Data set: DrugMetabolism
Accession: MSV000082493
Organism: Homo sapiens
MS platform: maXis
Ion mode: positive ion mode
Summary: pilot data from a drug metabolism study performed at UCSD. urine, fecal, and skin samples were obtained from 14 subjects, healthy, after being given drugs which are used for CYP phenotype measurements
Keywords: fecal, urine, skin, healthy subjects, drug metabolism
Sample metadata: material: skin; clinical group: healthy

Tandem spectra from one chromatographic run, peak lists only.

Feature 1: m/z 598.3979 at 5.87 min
89.0551 1
133.0842 2
144.0751 1
166.0892 1
177.1105 1
188.1016 1
210.1167 1
221.1377 1
232.1295 1
461.2686 1
565.3918 1
587.4091 1
587.9076 1
595.9214 4
596.4246 2
598.3985 100

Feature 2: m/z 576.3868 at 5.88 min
89.0549 3
133.0834 3
155.0971 1
166.0894 1
177.1111 2
199.1241 2
221.1369 1
565.3935 1
565.8979 1
573.9045 1
574.4097 1
576.3851 100

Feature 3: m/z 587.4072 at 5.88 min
89.0559 93
117.0897 10
124.0770 11
133.0820 100
144.0748 34
166.0891 46
177.1115 64
188.1026 54
210.1151 44
221.1373 29
232.1301 43
254.1401 17
276.1521 14
333.1857 21
358.2723 14
377.2106 25
385.3657 10
421.2448 15
457.3124 10
461.2618 28
461.7659 13
558.0181 11
569.3160 20
584.3674 32
584.8700 31
585.3779 21
585.4351 35
587.4097 26

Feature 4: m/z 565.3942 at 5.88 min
85.0966 38
89.0553 100
117.0888 15
133.0831 80
144.0744 66
161.1143 10
166.0884 70
177.1118 54
188.1021 58
210.1134 43
221.1392 23
232.1282 33
243.1546 10
254.1428 19
276.1511 10
283.1721 10
314.2397 12
333.1899 19
336.2586 28
341.3381 12
358.2715 13
377.2131 27
419.2253 13
439.2561 30
439.7538 22
441.3182 9
443.3011 12
565.3946 31

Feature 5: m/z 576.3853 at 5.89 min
89.0552 1
133.0830 2
166.0887 1
177.1107 1
188.1018 1
210.1131 1
439.2523 1
565.3938 1
565.8998 1
573.9095 2
574.4078 1
576.3848 100

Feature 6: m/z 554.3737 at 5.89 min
89.0553 3
124.0784 1
133.0833 3
144.0750 1
155.0974 1
177.1101 3
199.1248 1
210.1150 1
221.1379 1
243.1516 1
265.1637 1
417.2420 1
543.3791 1
543.8839 1
551.8945 1
552.4000 1
554.3717 100

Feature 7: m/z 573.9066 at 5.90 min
85.0983 16
89.0543 68
133.0828 83
144.0749 22
155.1014 18
166.0890 69
177.1092 71
188.1004 54
199.1242 25
210.1168 26
221.1401 20
232.1295 33
254.1436 39
276.1583 23
358.2726 19
377.2160 19
380.2869 22
417.2466 19
421.2420 21
439.2513 44
543.3866 33
543.8789 20
544.3879 19
565.4044 36
565.8967 83
566.3918 17
569.3139 23
573.9063 100

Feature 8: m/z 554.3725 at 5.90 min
89.0554 1
133.0834 2
177.1105 1
188.1025 1
210.1151 1
232.1309 1
295.2250 1
417.2373 1
543.3822 2
543.8812 1
551.8928 1
552.3943 1
554.3724 100

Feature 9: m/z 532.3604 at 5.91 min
89.0557 2
102.0647 1
124.0792 1
133.0834 3
144.0750 1
146.0924 1
155.0960 1
166.0884 1
177.1107 3
188.1019 1
199.1251 1
221.1387 2
521.3661 1
521.8666 1
529.8757 1
530.3818 1
532.3588 100

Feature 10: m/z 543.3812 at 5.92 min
85.0967 16
89.0557 100
97.0969 13
99.1136 10
111.1148 11
113.1291 9
117.0872 10
133.0836 80
144.0751 50
155.0983 10
166.0883 72
175.0928 13
177.1101 49
188.1013 61
210.1171 46
221.1355 26
232.1287 44
254.1406 22
276.1533 9
283.1715 10
314.2465 10
336.2572 13
417.2408 31
540.3444 47
540.8487 23
541.3525 31
541.4064 47
543.3778 22

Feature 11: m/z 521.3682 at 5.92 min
85.0961 13
89.0550 69
113.1256 11
124.0774 9
133.0837 100
134.0882 14
144.0755 72
166.0881 72
177.1116 57
178.1159 10
188.1024 96
210.1143 39
221.1368 36
232.1286 60
253.2847 9
254.1479 11
289.1641 11
358.2764 15
375.2020 10
377.2170 23
395.2267 36
395.7311 20
421.2452 13
481.2638 11
518.3274 10
518.8270 12
519.3292 16
521.3669 19

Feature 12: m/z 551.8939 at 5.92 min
85.0953 28
89.0572 16
97.0970 18
133.0831 37
165.1264 15
166.0837 18
177.1103 44
188.0998 45
189.1154 30
207.1407 14
239.2380 19
243.1574 18
254.1380 39
277.2158 100
278.1977 16
289.1516 14
295.2233 78
296.2280 25
395.2232 38
510.3603 15
521.3667 18
521.8636 18
525.3011 15
528.2953 20
543.3791 22
543.8929 22
549.4002 21
551.8998 21

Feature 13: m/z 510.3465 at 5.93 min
89.0553 1
133.0836 2
177.1098 1
221.1397 1
373.2154 1
499.3574 1
499.8588 1
510.3459 100

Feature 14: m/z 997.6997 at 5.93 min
133.0818 1
993.7414 2
994.7457 1
997.6990 100

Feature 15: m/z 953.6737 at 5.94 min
949.7230 2
950.7220 1
953.6741 100

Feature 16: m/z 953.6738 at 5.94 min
949.7192 2
950.7234 1
953.6739 100

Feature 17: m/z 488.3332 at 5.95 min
85.0971 1
89.0558 2
133.0822 3
155.0948 1
177.1107 1
199.1253 1
351.2004 1
488.3332 100

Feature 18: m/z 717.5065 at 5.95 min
81.0258 21
87.0392 14
99.0775 19
101.0928 16
115.0710 22
117.0879 39
157.1005 30
157.1203 13
175.1326 33
185.1159 24
186.1225 100
215.1442 62
233.1757 17
244.1674 48
273.1880 50
302.2057 33
302.7116 14
313.1986 15
331.2108 15
387.2345 17
389.2528 35
445.2823 14
447.2932 28
505.3345 27
563.3773 25
619.4008 14
621.4185 21
679.4628 21

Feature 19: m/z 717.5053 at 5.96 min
81.0275 28
99.0768 24
101.0935 17
115.0723 34
117.0878 64
157.1016 39
157.1177 29
175.1315 65
185.1154 45
186.1240 100
214.1374 26
215.1436 88
233.1749 40
235.1558 15
244.1670 82
273.1868 57
302.2078 49
331.2174 26
389.2534 52
445.2770 20
447.2932 50
448.2933 20
505.3311 51
561.3593 26
563.3737 23
619.4024 23
621.4169 36
679.4622 33

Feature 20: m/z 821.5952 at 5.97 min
817.6426 1
821.5955 100

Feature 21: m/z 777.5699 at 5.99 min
773.6129 1
777.5699 100

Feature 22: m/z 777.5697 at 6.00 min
773.6185 1
777.5699 100

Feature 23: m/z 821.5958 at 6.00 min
817.6416 1
821.5956 100

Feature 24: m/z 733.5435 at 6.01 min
733.5437 100

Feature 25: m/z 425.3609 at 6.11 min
411.3628 1
425.3614 100

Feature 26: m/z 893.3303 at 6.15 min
114.0631 2
121.0735 2
147.0432 2
215.1676 2
225.1161 2
241.1737 2
270.1616 2
371.0985 2
409.2252 3
421.1638 2
482.8525 2
516.3248 2
519.3747 3
571.8315 2
581.4438 2
749.3347 2
828.9402 2
851.0195 2
889.3667 2
889.6691 3
890.0919 2
890.3998 2
890.5916 2
891.3032 2
891.5677 2
891.6322 4
891.6987 2
893.3314 100

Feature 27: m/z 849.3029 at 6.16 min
99.0775 2
133.0999 2
161.0889 2
175.1281 3
191.1195 2
277.2180 2
283.2695 2
301.1634 2
321.2149 2
337.0813 2
419.0476 2
425.3662 2
428.3862 2
515.3991 2
542.8381 2
613.8632 2
677.3116 2
704.7247 2
782.4975 2
802.3383 2
845.5449 2
845.6008 3
846.0993 3
846.6338 2
847.0487 4
847.2787 2
847.6109 7
849.3055 100

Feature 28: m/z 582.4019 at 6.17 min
87.0397 3
118.0897 4
155.0739 3
163.1106 4
173.1561 5
174.0714 3
207.1388 4
217.1419 3
234.2332 3
262.9936 4
283.1706 3
299.1844 3
309.1102 3
316.1576 3
321.1144 3
329.2901 4
385.3763 4
511.3860 6
518.2172 3
558.0248 10
561.4882 3
579.3331 5
579.3812 5
579.4180 6
580.0954 3
580.4066 4
580.4810 3
582.4020 100

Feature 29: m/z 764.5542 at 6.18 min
87.0383 24
99.0763 24
101.0967 18
108.0817 69
115.0731 45
117.0882 86
137.1035 64
157.1211 22
166.1259 50
173.1149 15
175.1339 100
176.1446 14
204.1530 40
215.1465 13
215.1641 22
224.1716 24
233.1733 56
251.1868 15
262.1924 39
291.2161 59
291.7186 18
309.2407 13
349.2576 42
483.3560 22
761.2343 32
761.5370 60
762.2487 29
762.5488 47

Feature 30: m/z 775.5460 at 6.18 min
81.0249 29
101.0914 25
115.0714 38
117.0879 60
118.0911 31
137.1064 23
157.0993 36
157.1212 39
175.1332 69
186.1221 77
215.1426 100
243.1546 26
244.1646 61
273.1901 33
302.2104 63
387.2371 23
389.2541 29
409.2652 53
411.3627 23
447.2918 90
505.3328 29
563.3789 52
564.3764 24
621.4174 24
679.4567 41
773.5283 26
773.5712 43
775.5471 40

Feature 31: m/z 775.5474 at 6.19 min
99.0765 28
101.0928 17
115.0734 40
117.0880 45
157.1043 23
157.1179 26
175.1311 50
176.1364 17
185.1169 27
186.1221 100
215.1468 56
233.1733 39
244.1661 82
245.1726 17
273.1905 79
302.2090 47
331.2294 19
360.2499 28
389.2522 52
418.2875 17
445.2818 19
447.2989 28
505.3321 37
563.3763 32
621.4147 33
679.4493 21
737.5054 22
773.5714 21

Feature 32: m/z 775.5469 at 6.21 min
81.0266 23
99.0753 28
101.0931 29
115.0715 32
117.0887 64
157.1198 29
175.1313 51
186.1236 98
206.1384 20
215.1453 59
233.1751 30
244.1660 100
273.1867 67
302.2076 52
331.2248 41
389.2626 33
445.2745 16
447.2959 38
448.2977 16
503.3170 20
505.3332 33
561.3575 15
563.3739 36
619.3992 18
621.4202 29
679.4606 20
737.4987 29
775.5460 22

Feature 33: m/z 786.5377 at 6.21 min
117.0867 3
175.1334 2
186.1242 2
231.2117 1
233.1758 1
234.1746 1
244.1616 1
260.2407 1
273.1882 2
302.2046 2
365.1323 3
447.2917 1
505.3300 1
563.3744 2
571.5287 1
588.5329 2
679.4540 1
750.5865 1
751.5876 1
783.5387 5
783.6058 2
783.8639 6
784.0529 5
784.1996 3
784.5659 5
784.6242 2
784.8549 1
786.5374 100

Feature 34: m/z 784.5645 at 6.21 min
117.0860 31
157.1011 35
175.1305 33
186.1241 33
217.1101 27
233.1776 24
247.8272 33
273.1854 27
331.2267 27
365.1364 100
447.2881 42
470.3240 27
485.3453 25
505.3353 72
563.3745 34
588.5358 47
604.5258 40
606.5545 39
621.3859 27
621.4195 25
679.4620 36
737.4993 37
750.6057 34
751.5981 52
776.0479 37
780.8578 37
781.5792 47
782.5762 50

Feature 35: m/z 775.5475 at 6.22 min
81.0260 19
99.0770 26
101.0921 25
115.0712 24
117.0874 47
157.1033 34
157.1191 23
175.1312 45
185.1161 14
186.1224 100
214.1382 17
215.1435 96
233.1742 27
244.1659 68
272.1762 17
273.1877 55
291.2158 23
302.2085 44
331.2278 40
389.2519 32
447.2924 32
505.3375 24
561.3606 15
563.3759 36
621.4186 26
679.4642 23
737.5018 23
775.5491 33

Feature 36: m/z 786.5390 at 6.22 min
157.0985 1
175.1348 1
186.1196 1
215.1453 1
273.1864 1
331.2189 1
360.2515 1
365.1422 2
366.1464 1
389.2481 1
447.2860 1
505.3372 1
545.3520 1
563.3721 1
588.5371 1
604.5471 1
605.5400 1
621.4197 1
679.4498 1
766.5833 1
782.5515 1
783.5377 3
783.8685 4
784.0618 4
784.2046 2
784.5016 1
784.5520 4
786.5374 100

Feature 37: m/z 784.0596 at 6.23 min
117.0881 49
157.0988 38
175.1336 28
244.1622 62
277.2168 31
291.2163 28
331.2115 18
360.2462 21
365.1375 48
366.1375 24
367.1479 19
389.2534 20
487.3260 19
505.3361 22
563.3773 41
572.5410 24
604.5292 52
605.5287 22
621.4308 18
622.4207 23
766.5881 32
776.5671 18
778.6739 23
780.5578 36
781.5281 32
781.5975 36
782.2236 25
784.0572 100

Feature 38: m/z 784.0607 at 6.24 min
87.0393 28
117.0883 25
175.1303 17
215.1424 35
233.1756 21
244.1668 24
273.1965 26
291.2089 20
331.2252 37
365.1373 56
389.2483 20
390.2626 17
447.2932 32
505.3557 25
545.3740 19
561.3547 22
563.3758 24
588.5408 18
604.5328 38
605.5382 18
621.4146 47
679.4649 18
737.5041 31
781.5119 22
781.5745 23
781.6190 29
782.5523 17
784.0594 100

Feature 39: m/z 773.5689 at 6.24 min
81.0264 25
99.0760 38
115.0724 48
117.0874 65
157.1021 47
157.1199 35
175.1322 52
185.1165 23
186.1223 100
214.1376 21
215.1436 69
233.1753 41
244.1647 85
273.1875 68
302.2061 33
302.7094 23
331.2100 20
360.2514 21
387.2341 26
389.2543 44
447.2952 70
505.3354 50
563.3787 46
621.4193 53
679.4636 36
737.5010 30
771.5122 59
772.0152 51

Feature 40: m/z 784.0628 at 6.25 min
108.0798 12
115.0726 18
117.0881 36
157.1021 12
175.1303 14
186.1232 16
215.1477 13
244.1680 11
273.1876 14
302.2069 18
360.2453 12
365.1374 19
389.2552 22
447.2966 14
448.3050 15
505.3330 22
561.3633 16
563.3740 20
621.4276 13
776.0547 16
780.5569 15
780.6143 15
781.1956 11
781.5070 25
781.6130 16
782.2062 19
782.5211 12
784.0635 100

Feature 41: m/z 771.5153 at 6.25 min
81.0268 19
99.0768 17
101.0926 11
115.0720 27
117.0867 49
157.1158 26
175.1318 46
186.1228 53
214.1359 21
215.1447 37
233.1769 25
244.1665 27
273.1870 41
302.2061 23
331.2231 12
387.2366 13
389.2567 29
445.2783 13
447.2965 31
505.3385 34
563.3741 20
621.4214 21
679.4640 18
680.4667 10
737.5023 23
738.5021 14
769.6758 33
771.5107 100

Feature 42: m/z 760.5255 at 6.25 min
79.0589 8
87.0390 33
99.0773 29
101.0912 13
108.0819 46
115.0717 35
117.0888 83
137.1039 52
157.1218 23
159.1358 17
166.1256 37
175.1321 100
193.1444 8
200.1221 15
204.1534 42
224.1721 11
233.1752 82
251.1825 8
262.1962 20
287.1908 10
291.2180 32
309.2267 13
320.2415 11
349.2601 10
425.3127 9
483.3513 14
541.3881 8
598.5338 12

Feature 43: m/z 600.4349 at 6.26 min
81.0651 20
115.1082 62
117.0895 58
123.0403 17
159.1151 19
173.1520 100
175.1300 41
185.1326 96
186.1340 18
195.0986 18
214.1556 69
229.0000 30
231.1938 21
243.1736 18
243.2085 19
271.2053 23
306.2290 19
317.1756 23
319.1990 21
365.1366 25
411.3446 18
413.3665 22
459.2672 27
558.0786 18
597.3284 19
597.4692 71
598.4550 34
600.4293 62

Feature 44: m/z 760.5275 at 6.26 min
75.0385 12
81.0647 14
87.0395 17
99.0771 20
101.0912 33
108.0824 63
115.0718 31
117.0882 100
118.0921 10
137.1050 50
157.1197 32
166.1275 42
175.1307 99
200.1248 14
204.1550 27
229.1420 15
233.1741 95
262.1959 40
287.1836 10
289.1980 16
291.2236 23
349.2611 13
367.2694 20
425.3156 18
483.3580 15
541.3802 10
598.5449 14
757.5318 12

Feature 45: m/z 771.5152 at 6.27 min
81.0263 17
99.0757 30
101.0927 14
108.0810 12
115.0728 22
117.0886 46
157.1028 20
157.1198 24
175.1309 36
186.1226 44
214.1349 11
215.1459 37
233.1724 34
244.1668 39
273.1862 21
291.2197 14
302.2069 27
331.2309 21
360.2474 15
389.2532 35
447.2955 39
505.3347 24
563.3724 28
621.4125 21
679.4633 14
737.5037 23
769.6716 39
771.5149 100

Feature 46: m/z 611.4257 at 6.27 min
82.9411 2
87.0384 2
117.0896 2
121.0994 3
179.0722 3
191.1938 2
197.0797 2
213.1056 2
227.0566 2
234.2210 2
243.1758 2
265.1434 2
276.2411 2
358.2858 2
415.2564 2
423.3560 3
441.3222 2
457.3288 2
590.5479 2
591.4726 2
608.3777 2
608.4529 3
608.9284 2
609.3894 4
609.4274 3
609.4766 2
609.5118 4
611.4229 100

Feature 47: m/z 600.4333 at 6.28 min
81.0259 47
81.0648 18
101.1030 13
115.1105 33
117.0898 22
169.0275 14
173.1534 100
175.1290 36
185.1329 64
214.1566 73
215.1821 14
229.0031 18
231.1953 23
232.2055 22
233.1795 22
243.1732 44
272.2096 18
289.2389 13
317.1720 14
319.1955 19
347.2747 14
359.2560 15
369.2639 25
397.2280 16
597.4371 37
597.4729 47
598.4547 18
600.4382 26

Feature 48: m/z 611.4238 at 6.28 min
81.0324 2
89.0561 2
107.9643 2
149.1319 3
150.0984 2
154.0972 2
173.1524 2
179.0662 2
183.2060 3
185.1311 5
205.1947 5
206.1931 2
214.1489 4
272.1971 2
313.1984 2
317.1792 2
407.3717 2
415.2626 4
425.3742 4
573.5070 3
575.5417 2
576.5083 2
608.3678 2
608.4952 3
609.3303 2
609.3577 2
609.4789 7
611.4233 100

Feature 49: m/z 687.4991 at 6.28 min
108.0811 5
117.0867 11
137.1033 5
145.1002 4
173.0763 5
175.1297 5
177.1117 5
191.1796 4
196.1470 5
243.1708 6
269.2496 4
344.9074 5
353.2090 4
385.2883 5
399.2446 5
405.3560 8
411.3594 12
412.3585 5
466.3892 4
530.1759 5
607.9869 6
622.4369 6
657.1617 5
684.4666 10
684.5349 5
685.4205 5
685.5262 5
687.4971 100

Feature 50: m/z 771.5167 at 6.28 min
81.0275 11
99.0761 12
115.0698 7
117.0875 21
157.1028 6
157.1182 6
173.1144 7
175.1313 18
186.1225 25
206.1397 8
215.1432 28
233.1761 17
243.1716 7
244.1663 15
273.1907 24
302.2074 11
337.1071 7
389.2538 7
445.2730 7
447.2908 20
505.3290 10
563.3795 9
621.4183 6
622.4212 8
679.4569 13
769.5513 9
769.6776 32
771.5173 100

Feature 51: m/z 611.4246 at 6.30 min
89.0537 2
108.0763 2
109.0965 2
123.0375 2
138.0901 2
171.0991 2
173.1523 4
205.1951 4
214.1561 3
234.1725 2
243.1769 4
262.1494 2
271.0890 2
282.2483 3
283.2519 2
337.1161 2
394.1191 2
423.3545 4
461.7909 3
543.3760 2
560.0284 3
561.3961 2
596.9384 2
606.2497 2
608.4318 2
609.2655 5
609.4662 3
611.4221 100
